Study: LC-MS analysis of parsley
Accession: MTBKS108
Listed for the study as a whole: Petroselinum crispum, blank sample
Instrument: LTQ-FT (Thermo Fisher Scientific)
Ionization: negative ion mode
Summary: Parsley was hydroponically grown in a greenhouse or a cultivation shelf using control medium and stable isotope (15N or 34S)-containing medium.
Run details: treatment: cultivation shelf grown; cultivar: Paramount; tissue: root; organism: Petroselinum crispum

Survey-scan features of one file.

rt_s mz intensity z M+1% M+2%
3139 967.4228 1.2e4 - - -
3139 253.0926 7.1e3 - - -
3157 685.3793 6.3e4 1 42 -
3157 847.2291 5.1e4 - - -
3194 837.2587 1.6e5 - - -
3194 901.3333 7.9e4 1 50 -
3194 573.2544 4.1e4 - - -
3194 511.1382 2.9e4 - - -
3230 1117.5405 6.7e6 - - -
3230 1164.5513 2.9e6 - - -
3230 855.3283 1.2e5 - - -
3230 803.2021 6.3e4 - - -
3230 562.9546 4.6e4 - - -
3230 962.2528 4.1e4 - - -
3230 862.2664 4.1e4 - - -
3230 964.8320 4.0e4 - - -
3230 561.1998 3.5e4 - - -
3230 563.8387 3.3e4 - - -
3230 747.0971 2.8e4 - - -
3230 959.6881 2.5e4 - - -
3230 673.2311 1.7e4 - - -
3230 518.8392 1.5e4 - - -
3241 935.3027 2.5e4 - - -
3241 679.1485 8.7e3 - - -
3280 865.2908 4.3e4 1 42 -
3298 564.2376 7.8e5 - - -
3298 812.2848 4.9e4 - - -
3298 814.2958 4.6e4 - - -
3298 843.1022 1.1e4 - - -
3298 562.0737 8.2e3 - - -
3316 740.2673 2.2e5 1 35 -
3316 708.2906 4.4e4 - - -
3316 661.2721 8.7e3 - - -
3352 829.2172 1.7e5 1 42 -
3352 683.2427 2.8e4 - - -
3352 487.2539 2.5e4 - - -
3371 582.2485 1.8e4 - - -
3371 401.1822 1.4e4 - - -
3371 747.2459 1.2e4 - - -
3407 756.2640 6.3e4 - - -
3407 614.2760 1.6e4 - - -
3424 831.2335 1.5e5 - - -
3424 415.1791 5.7e4 - - -
3424 770.2793 4.7e4 1 36 -
3424 557.2592 3.3e4 - - -
3460 796.2884 1.9e6 1 42 19
3460 859.2513 1.9e4 - - -
3460 841.1268 4.8e3 - - -
3460 564.1387 4.5e3 - - -
3475 738.2530 1.8e5 - - -
3475 447.2513 1.3e4 - - -
3493 826.3005 1.8e4 - - -
3512 739.2646 3.8e5 - - -
3512 564.2378 2.5e5 1 29 -
3512 772.2959 8.8e4 - - -
3512 622.2421 1.4e4 1 55 -
3512 1120.6334 7.1e3 - - -
3530 722.3084 9.6e4 1 42 -
3530 643.2593 6.3e4 - - -
3548 230.9860 2.6e4 - - -
3548 294.9817 9.6e3 - - -
3566 596.2645 1.9e5 1 31 -
3585 583.2322 4.3e4 1 29 -
3585 225.0615 6.7e3 - - -
3603 580.2326 1.6e5 1 29 9
3603 780.2960 7.3e4 - - -
3603 612.2585 2.0e4 - - -
3621 562.2224 1.0e5 1 28 -
3621 566.2543 8.9e4 - - -
3640 794.2715 3.9e4 - - -
3640 770.2799 3.7e4 1 38 -
3658 678.1820 2.2e4 - - -
3676 594.2484 4.1e4 1 29 -
3676 577.2388 5.7e3 - - -
3694 385.1343 4.6e3 - - -
3731 564.2375 1.7e7 1 31 -
3731 306.0764 9.8e5 - - -
3731 796.2880 2.0e5 1 37 -
3731 962.2560 5.9e4 - - -
3731 843.1090 5.5e4 - - -
3731 964.8363 5.3e4 - - -
3731 517.7208 5.3e4 - - -
3731 562.9556 5.1e4 - - -
3731 614.7458 4.6e4 - - -
3731 561.1978 3.9e4 - - -
3731 673.2255 3.3e4 - - -
3731 519.2133 3.3e4 2 48 -
3731 967.4277 3.1e4 - - -
3731 612.6515 3.0e4 - - -
3731 677.0340 2.7e4 - - -
3731 520.3392 2.0e4 - - -
3731 387.1142 1.3e4 - - -
3731 520.4683 1.3e4 - - -
3746 261.1525 8.5e3 - - -
3764 780.2945 1.8e5 1 40 18
3764 678.1834 3.4e4 - - -
3782 596.2640 1.2e5 - - -
3782 640.2519 9.6e3 - - -
3800 403.2237 9.9e4 - - -
3800 739.2667 5.3e4 - - -
3800 797.2751 2.4e4 - - -
3800 526.2107 2.1e4 1 35 -
3819 607.2506 2.5e4 - - -
3819 699.3019 1.4e4 - - -
3855 577.2356 5.6e3 - - -
3874 594.2484 8.7e4 1 33 9
3874 723.2709 8.2e4 - - -
3891 750.2080 6.8e3 - - -
3907 566.2539 1.3e5 - - -
3907 678.1817 3.9e4 - - -
3925 636.2581 7.1e4 - - -
3925 562.2233 1.6e4 - - -
3925 548.2446 1.1e4 - - -
3925 588.9548 7.4e3 - - -
3962 962.2613 6.3e3 - - -
3980 275.1681 8.2e3 - - -
3998 564.2375 9.4e4 1 29 -
3998 714.3411 2.3e4 - - -
4017 967.4211 6.3e3 - - -
4035 280.9829 7.0e4 - - -
4035 344.9787 4.2e4 - - -
4035 607.2518 1.0e4 - - -
4052 1106.4107 3.2e4 1 36 -
4052 614.7436 7.5e3 - - -
4052 562.9539 6.1e3 - - -
4070 562.2220 4.1e4 - - -
4105 969.4603 5.0e3 - - -
4160 451.2433 7.3e3 - - -
4196 632.2997 2.2e6 1 37 -
4196 630.2848 6.0e4 - - -
4196 614.1822 8.5e3 - - -
4196 435.2407 6.7e3 - - -
4196 959.6829 5.5e3 - - -
4196 1125.9056 5.2e3 - - -
4213 548.2430 1.0e7 1 31 8
4213 306.0765 4.9e5 - - -
4213 272.0889 4.5e4 - - -
4213 962.2514 4.0e4 - - -
4213 1120.6062 3.3e4 - - -
4213 516.9762 3.3e4 - - -
4213 562.9557 3.3e4 - - -
4213 519.2134 3.3e4 - - -
4213 750.2125 3.2e4 - - -
4213 481.1367 2.6e4 - - -
4213 747.0964 2.5e4 - - -
4213 612.6510 2.4e4 - - -
4213 748.6444 2.2e4 - - -
4213 560.3250 2.2e4 - - -
4213 839.1757 2.2e4 - - -
4213 483.7276 2.0e4 - - -
4213 959.7001 1.9e4 - - -
4213 677.0262 1.8e4 - - -
4213 518.8378 1.6e4 - - -
4213 1122.3672 1.3e4 - - -
4229 560.2068 2.0e5 - - -
4229 289.1838 8.1e3 - - -
4248 421.2615 8.0e3 - - -
4266 923.3115 6.2e4 - - -
4284 909.3325 1.3e5 - - -
4284 594.2486 6.3e4 - - -
4303 387.2284 1.1e5 - - -
4321 405.2664 8.7e3 - - -
4321 967.4333 5.6e3 - - -
4358 403.2509 7.3e3 - - -
4376 964.8361 2.5e4 - - -
4376 677.0249 2.0e4 - - -
4376 1120.6277 1.8e4 - - -
4376 747.1009 1.7e4 - - -
4376 953.3102 1.3e4 - - -
4389 251.0710 4.0e6 - - -
4389 614.7449 2.5e4 - - -
4389 519.2128 2.2e4 - - -
4389 612.6501 2.0e4 - - -
4389 517.7212 2.0e4 - - -
4389 748.6497 2.0e4 - - -
4389 1124.1145 1.6e4 - - -
4389 962.2554 1.6e4 - - -
4389 561.1936 1.6e4 - - -
4389 560.3217 8.9e3 - - -
4407 401.2078 2.2e5 - - -
4443 630.2842 3.5e4 - - -
4479 1000.2977 1.2e4 - - -
4479 303.1990 1.1e4 - - -
4497 528.2078 2.8e5 1 30 -
4497 511.2180 2.0e5 - - -
4497 433.1861 1.7e5 - - -
4497 501.1892 1.4e5 - - -
4497 330.9795 1.1e5 - - -
4497 594.2538 9.9e4 - - -
4497 394.9757 8.1e4 - - -
4497 357.2180 5.9e4 - - -
4497 905.3004 4.2e4 - - -
4497 564.2369 3.6e4 - - -
4515 696.3312 1.3e5 1 42 -
4515 763.4264 7.4e4 - - -
4515 638.9511 1.1e4 - - -
4532 435.2492 7.3e4 - - -
4532 967.4247 8.6e3 - - -
4532 1120.6453 7.1e3 - - -
4550 562.9562 9.7e3 - - -
